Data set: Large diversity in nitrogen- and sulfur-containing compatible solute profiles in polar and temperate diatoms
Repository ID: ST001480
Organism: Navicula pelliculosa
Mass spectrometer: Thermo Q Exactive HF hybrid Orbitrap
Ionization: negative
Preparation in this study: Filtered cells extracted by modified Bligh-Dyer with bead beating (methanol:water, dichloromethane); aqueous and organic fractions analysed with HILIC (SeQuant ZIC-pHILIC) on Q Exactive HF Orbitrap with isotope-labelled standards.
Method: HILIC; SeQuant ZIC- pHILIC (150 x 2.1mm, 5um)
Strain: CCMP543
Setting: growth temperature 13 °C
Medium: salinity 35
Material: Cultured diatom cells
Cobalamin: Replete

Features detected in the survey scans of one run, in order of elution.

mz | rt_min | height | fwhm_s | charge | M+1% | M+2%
115.075 | 20.70 | 1.3e5 | 26 | - | - | -
60.974 | 20.71 | 1.4e5 | 24 | - | - | -
108.019 | 20.73 | 6.8e5 | 12 | - | - | -
61.017 | 20.73 | 4.1e5 | 8 | - | - | -
216.089 | 20.73 | 2.4e5 | 22 | - | - | -
120.019 | 20.73 | 2.4e5 | 10 | - | - | -
96.056 | 20.73 | 2.1e5 | 21 | - | - | -
61.998 | 20.73 | 1.9e5 | 11 | - | - | -
191.057 | 20.73 | 1.9e5 | 10 | - | - | -
184.062 | 20.73 | 1.8e5 | 8 | - | - | -
199.062 | 20.73 | 1.7e5 | 6 | - | - | -
225.089 | 20.73 | 1.6e5 | 18 | - | - | -
176.046 | 20.73 | 1.5e5 | 11 | - | - | -
104.024 | 20.73 | 1.4e5 | 10 | - | - | -
159.030 | 20.73 | 1.4e5 | 20 | - | - | -
146.054 | 20.73 | 1.4e5 | 8 | - | - | -
183.067 | 20.73 | 1.3e5 | 9 | - | - | -
185.083 | 20.73 | 1.1e5 | 7 | - | - | -
137.046 | 20.73 | 1.1e5 | 13 | - | - | -
84.027 | 20.73 | 1.0e5 | 12 | - | - | -
60.978 | 20.74 | 2.5e5 | 9 | - | - | -
135.055 | 20.76 | 1.9e5 | 33 | - | - | -
201.078 | 20.76 | 1.9e5 | 10 | - | - | -
139.050 | 20.76 | 1.9e5 | 18 | - | - | -
256.947 | 20.76 | 9.3e4 | 9 | - | - | -
61.115 | 20.78 | 4.8e5 | 14 | - | - | -
166.054 | 20.78 | 1.2e5 | 18 | - | - | -
135.944 | 20.78 | 1.2e5 | 19 | - | - | -
190.974 | 20.79 | 3.2e5 | 53 | - | - | -
61.027 | 20.79 | 2.3e5 | 16 | - | - | -
213.074 | 20.79 | 2.1e5 | 19 | - | - | -
72.992 | 20.79 | 1.8e5 | 40 | - | - | -
176.932 | 20.79 | 1.5e5 | 25 | - | - | -
193.073 | 20.81 | 1.7e5 | 17 | - | - | -
135.030 | 20.81 | 1.5e5 | 9 | - | - | -
151.050 | 20.81 | 1.3e5 | 14 | - | - | -
206.163 | 20.81 | 1.1e5 | 8 | - | - | -
101.035 | 20.81 | 1.0e5 | 8 | - | - | -
174.974 | 20.81 | 9.8e4 | 10 | - | - | -
228.089 | 20.82 | 1.7e5 | 27 | - | - | -
90.009 | 20.84 | 4.4e5 | 14 | - | - | -
174.067 | 20.84 | 1.8e5 | 12 | - | - | -
184.062 | 20.84 | 1.7e5 | 20 | - | - | -
165.078 | 20.84 | 1.4e5 | 49 | - | - | -
179.057 | 20.84 | 1.4e5 | 16 | - | - | -
191.975 | 20.84 | 1.2e5 | 15 | - | - | -
117.019 | 20.85 | 1.4e5 | 16 | - | - | -
100.003 | 20.89 | 1.2e5 | 19 | - | - | -
185.083 | 20.89 | 1.2e5 | 9 | - | - | -
213.088 | 20.89 | 1.1e5 | 10 | - | - | -
61.027 | 20.90 | 3.3e5 | 16 | - | - | -
89.023 | 20.90 | 1.4e5 | 15 | - | - | -
198.956 | 20.90 | 1.0e5 | 18 | - | - | -
230.967 | 20.92 | 1.4e5 | 14 | - | - | -
192.972 | 20.92 | 1.3e5 | 15 | - | - | -
143.107 | 20.92 | 1.2e5 | 12 | - | - | -
156.056 | 20.92 | 1.0e5 | 10 | - | - | -
60.967 | 20.93 | 5.0e5 | 4 | - | - | -
206.952 | 20.93 | 2.6e5 | 27 | - | - | -
157.012 | 20.95 | 1.2e5 | 8 | - | - | -
214.081 | 20.97 | 2.5e5 | 22 | - | - | -
118.941 | 20.97 | 1.2e5 | 25 | - | - | -
120.019 | 20.98 | 1.9e5 | 23 | - | - | -
94.003 | 20.98 | 1.7e5 | 10 | - | - | -
161.082 | 20.98 | 1.3e5 | 6 | - | - | -
164.082 | 20.98 | 9.5e4 | 10 | - | - | -
147.030 | 20.98 | 9.5e4 | 4 | - | - | -
188.057 | 21.03 | 1.3e5 | 6 | - | - | -
61.010 | 21.04 | 1.6e5 | 10 | - | - | -
64.000 | 21.04 | 1.5e5 | 7 | - | - | -
176.932 | 21.04 | 1.5e5 | 20 | - | - | -
280.906 | 21.04 | 1.3e5 | 13 | - | - | -
110.024 | 21.04 | 1.2e5 | 7 | - | - | -
214.933 | 21.04 | 1.1e5 | 14 | - | - | -
60.973 | 21.06 | 1.4e5 | 7 | - | - | -
210.078 | 21.06 | 1.2e5 | 8 | - | - | -
61.036 | 21.08 | 2.9e5 | 49 | - | - | -
203.094 | 21.08 | 1.2e5 | 9 | - | - | -
61.027 | 21.09 | 3.4e5 | 9 | - | - | -
265.910 | 21.09 | 1.2e5 | 8 | - | - | -
191.093 | 21.09 | 1.2e5 | 13 | - | - | -
256.947 | 21.11 | 1.3e5 | 35 | - | - | -
227.426 | 21.14 | 2.1e5 | 61 | - | - | -
134.981 | 21.14 | 2.0e5 | 131 | - | - | -
112.039 | 21.15 | 1.4e5 | 32 | - | - | -
89.023 | 21.15 | 9.9e4 | 6 | - | - | -
60.957 | 21.18 | 2.3e5 | 31 | - | - | -
60.869 | 21.20 | 5.1e5 | 47 | - | - | -
61.115 | 21.20 | 4.4e5 | 12 | - | - | -
148.961 | 21.22 | 4.3e5 | 128 | - | - | -
96.969 | 21.22 | 1.3e5 | 17 | - | - | -
192.972 | 21.22 | 1.2e5 | 24 | - | - | -
100.003 | 21.22 | 1.2e5 | 24 | - | - | -
232.924 | 21.22 | 1.2e5 | 12 | - | - | -
94.004 | 21.23 | 2.1e5 | 10 | - | - | -
179.057 | 21.23 | 1.6e5 | 11 | - | - | -
110.024 | 21.23 | 1.5e5 | 7 | - | - | -
108.039 | 21.23 | 1.2e5 | 14 | - | - | -
115.014 | 21.23 | 1.1e5 | 19 | - | - | -
127.050 | 21.25 | 1.7e5 | 56 | - | - | -
